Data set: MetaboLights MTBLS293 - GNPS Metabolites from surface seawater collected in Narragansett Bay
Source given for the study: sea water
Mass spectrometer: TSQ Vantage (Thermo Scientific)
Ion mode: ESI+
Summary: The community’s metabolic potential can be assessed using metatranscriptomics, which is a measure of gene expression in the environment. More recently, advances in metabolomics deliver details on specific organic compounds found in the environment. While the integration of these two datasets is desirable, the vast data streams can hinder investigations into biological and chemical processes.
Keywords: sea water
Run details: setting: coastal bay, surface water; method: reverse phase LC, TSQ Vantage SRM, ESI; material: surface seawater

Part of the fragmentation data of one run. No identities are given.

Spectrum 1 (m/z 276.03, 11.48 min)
234.87 = 999
258.87 = 136
258.16 = 128
167.09 = 71
234.27 = 68
239.82 = 54
212.15 = 51
231.97 = 43
211.30 = 42
215.24 = 39

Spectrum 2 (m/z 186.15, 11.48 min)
186.21 = 999
168.98 = 928
144.96 = 466
130.14 = 463
141.04 = 278
168.18 = 195
144.03 = 77
95.06 = 75
176.48 = 60
173.94 = 57

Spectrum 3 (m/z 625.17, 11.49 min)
317.07 = 999
478.92 = 280
575.44 = 246
543.33 = 74
183.95 = 64
302.39 = 61
596.71 = 46
606.65 = 40
400.25 = 31

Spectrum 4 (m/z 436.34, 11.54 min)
392.05 = 999
419.14 = 388
391.10 = 160
420.14 = 128
375.32 = 81
295.19 = 68
400.99 = 59
414.23 = 40
149.93 = 37
405.72 = 34

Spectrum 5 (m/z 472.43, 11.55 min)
427.21 = 999
454.23 = 502
436.92 = 413
455.47 = 406
244.06 = 323
357.34 = 323
413.68 = 306
429.23 = 288
440.37 = 229
374.09 = 225

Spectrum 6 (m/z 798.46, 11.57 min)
781.35 = 999
798.42 = 432
740.61 = 231
459.22 = 214
776.91 = 190
762.13 = 181
307.18 = 167
726.68 = 118
543.28 = 116
741.33 = 110

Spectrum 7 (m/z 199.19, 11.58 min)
157.91 = 999
199.12 = 838
181.01 = 238
83.92 = 81
97.02 = 79
97.95 = 71
106.93 = 67
178.37 = 63
82.94 = 55
111.04 = 47

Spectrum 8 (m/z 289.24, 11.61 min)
271.14 = 999
247.80 = 878
243.01 = 533
244.09 = 423
145.08 = 359
277.16 = 331
217.00 = 323
244.96 = 306
289.15 = 289
252.99 = 271

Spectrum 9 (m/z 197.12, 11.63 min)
179.10 = 999
135.02 = 555
161.05 = 115
107.01 = 34

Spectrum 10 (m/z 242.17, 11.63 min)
224.01 = 999
197.10 = 533
207.17 = 232
241.98 = 130
242.55 = 111
212.96 = 85
225.12 = 62
200.96 = 59
205.95 = 55
135.98 = 53

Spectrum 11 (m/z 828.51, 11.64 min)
812.20 = 999
811.55 = 288
713.08 = 171
307.00 = 162
768.32 = 155
537.12 = 119
793.82 = 111
618.10 = 96
309.09 = 79
484.88 = 71

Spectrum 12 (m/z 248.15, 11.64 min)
171.04 = 999
230.89 = 776
207.05 = 312
220.18 = 276
202.09 = 263
230.34 = 248
248.25 = 200
229.83 = 193
203.09 = 168
236.00 = 124

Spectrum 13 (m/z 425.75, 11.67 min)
417.07 = 999
408.13 = 115
408.99 = 74
417.61 = 64
383.09 = 44
416.38 = 38
289.37 = 37
261.12 = 35
380.30 = 32
149.07 = 32

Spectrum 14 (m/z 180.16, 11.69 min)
159.20 = 999
168.00 = 653
163.12 = 362
162.08 = 323
167.40 = 179
180.01 = 89
138.04 = 67
138.92 = 49
165.01 = 35

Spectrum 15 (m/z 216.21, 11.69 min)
197.93 = 999
216.01 = 444
171.02 = 248
174.94 = 182
199.26 = 145
198.70 = 125
195.20 = 80
169.99 = 79
129.90 = 40
177.66 = 36

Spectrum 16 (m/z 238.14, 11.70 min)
193.01 = 999
217.04 = 490
220.21 = 454
196.86 = 408
217.68 = 330
238.03 = 314
154.94 = 280
210.17 = 273
226.06 = 266
221.20 = 255

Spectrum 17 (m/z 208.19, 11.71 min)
166.94 = 999
189.92 = 301
184.96 = 300
149.12 = 249
191.02 = 222
163.13 = 162
195.87 = 126
166.05 = 94
132.96 = 71
176.33 = 69

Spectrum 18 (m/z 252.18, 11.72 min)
235.18 = 999
206.97 = 961
252.13 = 713
234.19 = 675
211.04 = 553
236.04 = 292
181.11 = 199
192.93 = 180
205.99 = 165
216.29 = 111

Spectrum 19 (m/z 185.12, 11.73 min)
166.97 = 999
143.85 = 903
140.96 = 152
184.76 = 110
164.70 = 83
156.88 = 66
152.97 = 61
164.14 = 52
129.24 = 51
161.71 = 50

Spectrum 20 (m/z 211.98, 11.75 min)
212.09 = 999
195.02 = 321
119.06 = 284
170.99 = 250
170.05 = 242
194.13 = 237
93.93 = 209
193.12 = 127
184.19 = 58
166.13 = 58

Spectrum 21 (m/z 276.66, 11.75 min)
235.14 = 999
259.08 = 668
258.14 = 261
216.22 = 205
199.14 = 199
234.57 = 173
194.17 = 172
240.86 = 170
235.94 = 149
262.01 = 119

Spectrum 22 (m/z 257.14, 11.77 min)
239.06 = 999
257.14 = 563
216.00 = 524
248.15 = 440
235.90 = 333
131.22 = 293
229.12 = 275
215.00 = 261
211.00 = 241
173.87 = 207

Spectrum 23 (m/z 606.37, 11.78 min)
589.37 = 999
597.33 = 339
548.30 = 190
584.29 = 152
385.03 = 94
588.17 = 90
571.03 = 78
333.33 = 61
520.03 = 53

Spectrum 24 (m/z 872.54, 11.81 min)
872.29 = 999
855.32 = 578
854.57 = 166
705.50 = 61
573.16 = 27

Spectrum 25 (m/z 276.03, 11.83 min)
234.93 = 999
258.14 = 310
215.32 = 132
196.94 = 110
276.18 = 93
185.74 = 83
219.14 = 64
92.06 = 59
259.40 = 56
149.97 = 54

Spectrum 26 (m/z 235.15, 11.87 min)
179.04 = 999
193.88 = 721
100.93 = 496
217.15 = 185
218.01 = 176
128.97 = 136
234.95 = 124
175.14 = 89
193.06 = 80
189.04 = 66

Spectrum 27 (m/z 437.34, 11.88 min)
428.13 = 999
391.50 = 338
392.09 = 318
428.84 = 196
419.12 = 117
265.08 = 116
221.14 = 105
243.11 = 72
251.39 = 71
229.50 = 67

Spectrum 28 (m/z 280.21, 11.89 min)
235.19 = 999
280.18 = 189
164.98 = 185
206.04 = 178
201.89 = 173
234.54 = 172
267.76 = 170
259.18 = 139
128.09 = 130
238.95 = 100

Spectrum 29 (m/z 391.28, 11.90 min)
281.12 = 999
151.09 = 848
150.05 = 792
149.01 = 760
384.69 = 525
333.15 = 430
261.60 = 408
375.23 = 360
168.03 = 358
335.99 = 338

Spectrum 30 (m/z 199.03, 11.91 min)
199.13 = 999
158.00 = 761
96.96 = 684
82.95 = 646
121.09 = 426
106.93 = 323
80.98 = 315
68.85 = 287
93.00 = 272
181.02 = 250

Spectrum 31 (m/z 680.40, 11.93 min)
663.22 = 999
637.30 = 223
435.35 = 196
622.63 = 172
543.63 = 158
658.00 = 134
221.19 = 120
630.29 = 112
664.18 = 91
265.04 = 82

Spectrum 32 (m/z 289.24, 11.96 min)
247.86 = 999
231.28 = 662
270.99 = 579
144.79 = 463
221.16 = 393
271.68 = 319
265.74 = 280
233.89 = 224
225.39 = 202
252.43 = 197

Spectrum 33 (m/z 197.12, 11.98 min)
179.05 = 999
134.94 = 535
161.06 = 123
155.97 = 46
154.96 = 46
176.39 = 42

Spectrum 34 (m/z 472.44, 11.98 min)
454.25 = 999
427.23 = 634
436.00 = 333
449.00 = 230
399.15 = 204
430.76 = 176
455.36 = 158
405.17 = 152
456.29 = 143
425.87 = 121

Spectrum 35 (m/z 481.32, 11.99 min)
472.69 = 999
458.81 = 184
473.43 = 150
450.01 = 81
463.12 = 68
450.74 = 64
407.77 = 33
256.84 = 33
448.82 = 31

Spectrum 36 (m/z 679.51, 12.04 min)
661.56 = 999
548.39 = 470
322.31 = 121
435.32 = 97
661.02 = 60
566.42 = 49
341.33 = 44

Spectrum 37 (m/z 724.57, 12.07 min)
680.56 = 999
549.14 = 130
473.97 = 97
537.15 = 91
400.90 = 84
675.39 = 78
636.00 = 63
699.42 = 53
597.09 = 46
671.29 = 44

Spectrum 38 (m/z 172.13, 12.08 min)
155.00 = 999
125.90 = 236
172.05 = 152
88.91 = 142
89.90 = 109
130.90 = 61
151.53 = 60
153.97 = 55
144.12 = 54
160.32 = 44

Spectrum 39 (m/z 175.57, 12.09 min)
154.63 = 999
148.02 = 939
133.94 = 785
163.50 = 744
133.02 = 729
157.05 = 516
158.11 = 290
129.84 = 256
165.99 = 197
134.89 = 168

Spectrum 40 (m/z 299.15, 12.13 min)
164.96 = 999
134.90 = 225
280.92 = 172
281.44 = 107
129.11 = 81
213.18 = 64
280.32 = 59
147.15 = 58
257.08 = 54
118.97 = 40

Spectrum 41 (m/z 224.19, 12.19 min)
207.08 = 999
182.83 = 207
164.98 = 126
177.94 = 66
206.25 = 36

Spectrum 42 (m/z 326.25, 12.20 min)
309.10 = 999
270.25 = 526
308.21 = 262
268.98 = 132
280.21 = 122
153.20 = 74
253.19 = 73
242.15 = 71
239.23 = 50
311.07 = 42

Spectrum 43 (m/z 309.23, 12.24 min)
175.14 = 999
116.88 = 818
291.24 = 504
192.99 = 396
233.10 = 334
251.10 = 185
273.10 = 139
293.47 = 89
227.07 = 77
292.24 = 72

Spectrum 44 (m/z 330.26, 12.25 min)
294.16 = 999
312.10 = 773
276.15 = 640
264.17 = 367
282.25 = 119
267.11 = 63

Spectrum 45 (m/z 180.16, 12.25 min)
162.01 = 999
179.99 = 845
151.91 = 607
170.44 = 452
138.13 = 364
159.49 = 245
139.00 = 243
163.20 = 219
135.17 = 216
150.14 = 185

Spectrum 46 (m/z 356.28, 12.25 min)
311.32 = 999
338.25 = 734
341.11 = 549
314.64 = 546
339.06 = 343
123.15 = 328
236.19 = 287
175.07 = 243
320.25 = 240
356.24 = 230

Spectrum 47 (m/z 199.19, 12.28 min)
157.96 = 999
199.08 = 512
180.97 = 154
107.99 = 61
96.97 = 53
178.00 = 50
111.04 = 48
83.95 = 42
85.96 = 34
156.98 = 33

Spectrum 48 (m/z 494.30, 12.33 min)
221.01 = 999
199.03 = 416
177.05 = 383
264.97 = 368
243.02 = 311
450.17 = 261
309.07 = 149
472.06 = 136
287.05 = 84
239.18 = 79

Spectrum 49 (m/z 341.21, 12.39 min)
323.33 = 999
313.11 = 737
221.14 = 613
161.09 = 492
132.98 = 321
295.17 = 288
257.16 = 286
173.18 = 273
203.25 = 264
157.15 = 248

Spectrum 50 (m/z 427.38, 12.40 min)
269.02 = 999
287.15 = 379
128.97 = 314
409.03 = 196
418.41 = 116
408.33 = 83
381.17 = 82
417.73 = 81
368.62 = 79
395.15 = 73

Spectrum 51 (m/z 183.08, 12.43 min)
154.94 = 999
126.91 = 201
165.00 = 183
141.86 = 170

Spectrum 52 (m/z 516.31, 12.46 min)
198.98 = 999
220.83 = 992
177.13 = 915
264.98 = 522
472.29 = 453
494.13 = 364
243.28 = 331
154.91 = 290
441.09 = 160
308.95 = 116

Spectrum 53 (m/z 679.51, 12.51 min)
661.48 = 999
435.26 = 174
209.12 = 72
436.24 = 56
643.51 = 52
660.89 = 47
562.41 = 47
336.25 = 43
662.39 = 37
453.54 = 32

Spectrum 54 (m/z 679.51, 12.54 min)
661.48 = 999
662.41 = 482
435.24 = 149
436.31 = 90
336.20 = 70
209.12 = 69
452.38 = 59
453.42 = 46
337.07 = 36
326.31 = 32

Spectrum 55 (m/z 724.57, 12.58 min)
680.59 = 999
707.28 = 127
693.57 = 64
509.33 = 52

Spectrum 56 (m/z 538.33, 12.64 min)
221.03 = 999
176.99 = 528
243.07 = 471
199.05 = 454
516.22 = 285
264.98 = 281
286.90 = 244
494.36 = 149
309.26 = 131
396.97 = 92

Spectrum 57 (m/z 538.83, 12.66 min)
221.00 = 999
243.06 = 773
199.10 = 641
494.25 = 438
265.02 = 334
177.00 = 312
516.12 = 190
221.66 = 153
353.07 = 148
397.03 = 125

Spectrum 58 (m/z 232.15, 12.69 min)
106.91 = 999
170.05 = 402
88.83 = 129
232.18 = 33

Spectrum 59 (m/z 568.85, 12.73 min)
560.19 = 999
251.41 = 892
221.01 = 801
546.62 = 790
199.15 = 753
265.00 = 707
516.35 = 595
550.97 = 568
524.75 = 529
177.15 = 517

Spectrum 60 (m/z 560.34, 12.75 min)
199.08 = 999
221.10 = 940
177.07 = 642
538.27 = 401
265.01 = 384
516.17 = 343
243.09 = 329
309.06 = 270
551.09 = 255
331.02 = 226
